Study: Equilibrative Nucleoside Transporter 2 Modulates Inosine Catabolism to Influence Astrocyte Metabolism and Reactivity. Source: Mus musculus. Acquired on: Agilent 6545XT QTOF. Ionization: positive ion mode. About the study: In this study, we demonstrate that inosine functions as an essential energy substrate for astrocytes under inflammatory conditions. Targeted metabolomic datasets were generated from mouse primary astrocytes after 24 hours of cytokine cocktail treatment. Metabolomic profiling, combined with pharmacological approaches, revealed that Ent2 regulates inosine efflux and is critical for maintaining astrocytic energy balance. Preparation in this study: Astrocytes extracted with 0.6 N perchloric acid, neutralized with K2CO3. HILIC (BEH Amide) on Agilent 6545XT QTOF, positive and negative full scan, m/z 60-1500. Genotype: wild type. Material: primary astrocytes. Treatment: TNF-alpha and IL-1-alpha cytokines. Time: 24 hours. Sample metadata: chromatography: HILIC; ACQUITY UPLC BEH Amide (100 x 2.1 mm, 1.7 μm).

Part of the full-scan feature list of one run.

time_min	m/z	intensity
2.62	303.184	8.4e2
2.62	99.044	8.0e2
2.62	113.060	7.0e2
2.62	156.139	6.7e2
2.62	88.039	6.5e2
2.62	183.102	5.8e2
2.62	195.138	4.9e2
2.62	59.049	2.4e2
2.62	100.113	2.4e2
2.63	124.076	6.1e2
2.63	111.055	5.8e2
2.63	251.982	5.4e2
2.63	75.055	5.2e2
2.63	250.987	4.6e2
2.63	157.060	4.0e2
2.63	73.064	3.8e2
2.63	148.097	2.8e2
2.64	123.055	1.1e3
2.64	425.362	7.0e2
2.64	155.070	5.8e2
2.64	153.091	5.5e2
2.64	327.179	3.5e2
2.64	126.066	3.3e2
2.65	169.086	7.5e2
2.65	109.064	6.2e2
2.65	125.096	4.7e2
2.65	241.002	4.4e2
2.65	112.095	4.4e2
2.65	413.265	3.8e2
2.65	157.086	3.2e2
2.65	444.403	3.1e2
2.65	209.154	2.7e2
2.66	81.070	1.1e3
2.66	146.118	5.9e2
2.66	81.045	5.7e2
2.66	195.122	5.2e2
2.66	83.085	4.1e2
2.66	342.194	1.2e3
2.66	197.176	8.7e2
2.66	202.179	7.6e2
2.66	178.086	6.7e2
2.66	102.128	4.0e2
2.66	211.135	3.6e2
2.66	202.105	3.6e2
2.66	165.091	3.4e2
2.66	130.141	3.1e2
2.66	81.913	3.1e2
2.67	143.117	1.1e3
2.67	128.018	9.7e2
2.67	295.000	7.4e2
2.67	441.995	6.0e2
2.67	78.984	4.8e2
2.67	435.986	4.1e2
2.68	420.014	1.0e3
2.68	773.075	9.0e2
2.68	273.018	6.2e2
2.68	545.028	5.6e2
2.68	501.064	5.4e2
2.68	817.038	4.0e2
2.68	198.112	3.0e2
2.68	648.060	3.0e2
2.69	116.016	9.7e2
2.69	127.024	5.8e2
2.69	795.056	4.8e2
2.69	141.092	4.7e2
2.69	227.127	3.5e2
2.69	525.044	3.2e2
2.70	163.977	7.7e2
2.70	124.076	7.1e2
2.70	85.065	5.9e2
2.70	198.086	5.6e2
2.70	288.289	5.0e2
2.70	147.077	4.1e2
2.70	376.049	3.2e2
2.71	122.096	7.3e2
2.71	103.123	4.6e2
2.71	237.194	4.1e2
2.71	185.118	3.3e2
2.71	137.106	3.2e2
2.71	96.044	5.4e2
2.71	95.049	5.2e2
2.72	463.977	4.9e2
2.72	169.133	3.2e2
2.73	242.132	6.2e2
2.73	108.058	5.1e2
2.73	166.059	4.3e2
2.73	82.914	3.3e2
2.73	148.097	3.1e2
2.74	147.043	5.7e2
2.74	121.064	3.6e2
2.75	123.044	1.2e3
2.75	222.112	8.6e2
2.75	103.955	8.0e2
2.75	276.100	4.2e2
2.75	134.098	4.2e2
2.75	153.065	3.6e2
2.75	102.091	3.3e2
2.76	83.911	1.2e3
2.76	73.084	1.1e3
2.76	108.012	9.9e2
